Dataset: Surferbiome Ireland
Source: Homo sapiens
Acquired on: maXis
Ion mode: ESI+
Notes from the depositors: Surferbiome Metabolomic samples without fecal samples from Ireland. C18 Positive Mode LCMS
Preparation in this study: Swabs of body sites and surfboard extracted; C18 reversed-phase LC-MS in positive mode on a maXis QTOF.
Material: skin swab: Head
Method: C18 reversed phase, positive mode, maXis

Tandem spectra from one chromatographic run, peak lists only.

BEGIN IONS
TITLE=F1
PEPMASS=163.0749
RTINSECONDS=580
105.0327 40
124.0865 20
148.0871 29
163.0769 100
END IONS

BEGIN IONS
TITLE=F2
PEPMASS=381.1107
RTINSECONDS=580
87.0468 50
107.9666 52
115.1184 56
145.1003 51
175.0119 54
184.8905 57
313.0009 72
340.9962 54
366.2235 58
379.2057 100
END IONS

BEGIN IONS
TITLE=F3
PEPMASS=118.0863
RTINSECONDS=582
100.9922 26
118.0858 100
END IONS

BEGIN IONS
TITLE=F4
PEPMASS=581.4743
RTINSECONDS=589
89.0631 9
150.1403 8
177.1057 8
255.2317 9
265.0976 9
269.2485 9
337.1034 22
576.3008 9
579.5504 9
581.4730 100
END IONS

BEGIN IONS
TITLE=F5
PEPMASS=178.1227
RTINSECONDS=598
92.8814 18
114.9538 18
115.9794 17
119.0477 37
136.1066 17
138.1013 25
146.0379 17
159.9648 17
171.9432 17
178.1209 100
END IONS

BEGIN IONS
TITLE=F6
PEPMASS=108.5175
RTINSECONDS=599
77.0021 98
81.9367 49
87.0057 100
90.9434 37
95.0067 64
96.0117 66
98.0169 72
99.0044 56
100.0555 42
105.0128 56
END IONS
